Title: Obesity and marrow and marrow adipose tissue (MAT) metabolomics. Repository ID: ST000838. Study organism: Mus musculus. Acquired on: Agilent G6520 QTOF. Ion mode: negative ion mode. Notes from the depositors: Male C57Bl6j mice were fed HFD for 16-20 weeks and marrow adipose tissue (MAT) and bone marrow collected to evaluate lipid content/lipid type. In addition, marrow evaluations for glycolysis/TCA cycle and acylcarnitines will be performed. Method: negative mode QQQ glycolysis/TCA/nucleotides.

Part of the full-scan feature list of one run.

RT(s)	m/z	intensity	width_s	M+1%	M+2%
113	785.375	1.7e3	26	-	-
113	741.357	1.7e3	33	-	-
114	527.240	5.8e3	23	-	-
114	567.268	3.2e3	24	33	-
114	717.338	2.8e3	24	-	-
114	701.334	2.6e3	25	37	-
114	665.334	2.4e3	24	-	-
114	763.351	2.2e3	30	-	-
114	705.325	2.1e3	18	-	-
114	709.340	1.8e3	21	-	-
115	541.246	5.6e3	19	30	-
115	439.181	5.1e3	27	-	-
115	455.185	4.8e3	27	25	-
115	497.220	4.7e3	29	-	-
115	615.281	4.6e3	36	-	-
115	529.247	4.6e3	7	-	-
115	583.271	4.4e3	26	-	-
115	511.234	4.2e3	24	-	-
115	673.323	4.2e3	12	37	-
115	619.279	4.1e3	19	31	-
115	571.257	4.1e3	26	-	-
115	471.213	3.9e3	9	-	-
115	505.260	3.9e3	4	-	-
115	429.189	3.6e3	17	-	-
115	699.338	3.4e3	12	-	-
115	627.290	3.3e3	25	35	-
115	433.295	3.1e3	23	-	-
115	625.303	3.0e3	24	-	-
115	495.224	3.0e3	19	-	-
115	457.190	2.8e3	8	-	-
115	685.325	2.8e3	26	-	-
115	473.239	2.7e3	9	-	-
115	465.213	2.7e3	15	27	-
115	745.351	2.5e3	23	-	-
115	733.345	2.5e3	25	43	-
115	419.207	2.3e3	12	-	-
115	789.372	2.3e3	36	-	-
115	593.279	2.2e3	13	46	-
115	403.191	2.2e3	25	-	-
115	683.331	2.2e3	32	-	-
115	500.228	2.2e3	6	-	-
115	743.354	2.1e3	25	-	-
115	551.265	2.1e3	29	-	-
115	560.260	2.1e3	16	-	-
116	483.208	6.8e3	28	-	-
116	501.225	6.4e3	10	-	-
116	539.246	4.2e3	14	33	-
116	525.242	4.1e3	16	27	-
116	597.277	3.8e3	28	40	-
116	641.303	3.6e3	22	-	-
116	587.270	3.5e3	17	-	-
116	729.352	3.2e3	30	44	-
116	687.315	3.2e3	30	-	-
116	577.262	3.1e3	18	-	-
116	509.236	3.0e3	25	-	-
116	611.287	2.9e3	23	-	-
116	544.248	2.5e3	10	-	-
116	653.318	2.5e3	19	-	-
116	413.172	2.4e3	13	-	-
116	773.377	2.3e3	9	43	75
116	437.193	2.2e3	19	-	-
116	533.255	2.2e3	8	-	-
116	591.282	2.0e3	11	-	-
116	711.341	2.0e3	17	44	-
116	393.280	1.9e3	25	-	-
116	845.408	1.8e3	28	-	-
116	367.140	1.8e3	9	-	-
116	761.357	1.7e3	26	-	-
117	657.303	5.4e3	24	33	84
117	599.276	4.7e3	30	35	-
117	613.280	4.0e3	33	37	-
117	470.252	3.9e3	7	-	-
117	467.210	3.8e3	29	-	-
117	655.314	3.7e3	22	36	-
117	565.283	3.3e3	14	-	-
117	547.262	3.0e3	15	-	-
117	713.344	2.9e3	27	40	-
117	491.257	2.9e3	17	31	-
117	537.251	2.8e3	24	-	-
117	577.269	2.6e3	14	-	-
117	647.293	2.5e3	32	-	-
117	669.318	2.3e3	26	48	-
117	479.217	2.2e3	9	-	-
117	677.315	2.2e3	14	-	-
117	805.376	2.1e3	25	-	-
117	387.160	2.1e3	9	-	-
117	771.375	2.1e3	34	48	99
117	507.250	2.0e3	8	-	-
117	679.344	2.0e3	17	-	-
117	787.376	1.9e3	23	50	-
117	707.334	1.8e3	10	-	-
117	528.251	1.7e3	14	-	-
117	347.166	1.7e3	9	-	-
118	557.247	6.7e3	37	-	-
118	601.273	6.1e3	28	39	-
118	731.339	4.3e3	22	34	55
118	555.251	4.2e3	23	-	-
118	643.301	3.6e3	27	34	75
118	561.262	3.2e3	17	-	-
118	537.259	2.7e3	14	-	-
118	649.303	2.4e3	14	39	94
118	391.197	2.4e3	9	-	-
118	747.347	2.4e3	27	-	-
118	549.275	2.4e3	17	-	-
118	765.350	2.2e3	32	-	-
118	605.298	2.2e3	12	35	-
118	695.338	2.0e3	20	45	-
118	435.222	2.0e3	12	-	-
118	385.161	1.7e3	7	-	-
118	225.115	1.7e3	8	-	-
119	283.267	2.0e4	13	23	-
119	543.239	8.6e3	27	-	-
119	569.257	4.5e3	12	-	-
119	59.015	4.4e3	14	-	-
119	675.317	4.0e3	17	-	-
119	715.339	3.8e3	26	-	-
119	453.199	3.7e3	13	-	-
119	639.313	3.5e3	24	-	-
119	521.251	3.4e3	32	-	-
119	481.214	3.2e3	17	-	-
119	517.239	3.2e3	7	-	-
119	595.283	3.1e3	23	-	-
119	523.250	3.0e3	19	-	-
119	155.074	2.8e3	13	-	-
119	661.319	2.6e3	11	-	-
119	589.267	2.6e3	13	-	-
119	563.270	2.5e3	13	-	-
119	635.323	2.5e3	5	-	-
119	609.293	2.4e3	17	-	-
119	693.320	2.4e3	10	-	-
119	535.254	2.2e3	7	-	-
119	667.318	2.2e3	19	-	-
119	703.324	2.1e3	26	36	-
119	484.222	1.8e3	15	-	-
120	108.998	9.2e3	14	9	-
120	469.199	6.1e3	21	-	-
120	493.235	5.4e3	14	-	-
120	503.242	3.9e3	5	-	-
120	433.216	3.1e3	12	-	-
120	113.062	2.8e3	15	-	-
120	371.159	2.7e3	14	-	-
120	475.245	2.5e3	18	-	-
120	375.186	2.2e3	9	-	-
120	369.146	2.1e3	13	-	-
120	391.192	2.1e3	17	-	-
120	399.177	1.9e3	8	-	-
121	519.240	3.4e3	12	-	-
121	449.219	2.6e3	14	36	104
121	465.220	2.6e3	25	-	-
121	417.211	2.5e3	6	-	-
121	415.198	2.3e3	5	-	-
121	507.243	2.2e3	19	-	-
122	389.185	4.0e3	11	24	-
122	463.223	3.9e3	4	-	-
122	581.285	3.6e3	18	-	-
122	417.324	3.3e3	14	28	-
122	477.238	3.2e3	11	-	-
122	373.184	3.0e3	10	-	-
122	405.186	2.7e3	14	-	-
122	413.182	2.3e3	4	-	-
122	421.197	2.0e3	25	-	-
123	447.224	4.1e3	17	-	-
123	333.160	2.5e3	11	-	-
123	345.150	1.9e3	12	-	-
124	123.014	2.8e3	12	-	-
125	197.810	9.3e3	12	-	-
125	199.807	4.4e3	11	-	-
126	195.813	7.1e3	12	-	-
126	569.266	2.8e3	21	-	-
126	381.146	2.7e3	31	-	-
126	547.249	2.4e3	19	-	-
126	395.160	2.1e3	6	-	-
126	312.912	1.9e3	6	-	-
127	134.896	7.9e4	26	-	-
127	136.894	2.8e4	26	-	-
127	617.273	7.9e3	33	32	-
127	499.209	7.4e3	33	-	-
127	427.177	6.9e3	23	-	-
127	485.216	6.8e3	33	-	-
127	261.060	6.5e3	16	13	44
127	425.169	6.2e3	29	21	-
127	132.904	4.5e3	8	-	-
127	258.924	3.8e3	6	-	-
127	270.801	3.8e3	10	-	-
127	525.245	3.6e3	13	-	-
127	409.171	3.6e3	23	-	-
127	411.174	3.3e3	38	31	101
127	519.227	3.2e3	15	41	-
127	266.807	3.0e3	10	-	-
127	330.922	2.8e3	6	-	-
127	473.221	2.7e3	15	-	-
127	92.930	2.7e3	11	-	-
127	544.242	2.6e3	5	-	-
127	481.216	2.6e3	15	-	-
127	152.885	2.6e3	9	-	-
127	397.159	2.3e3	28	-	-
127	500.223	2.2e3	25	-	-
127	579.271	2.2e3	15	-	-
127	661.313	2.0e3	17	43	-
127	558.248	1.9e3	19	-	-
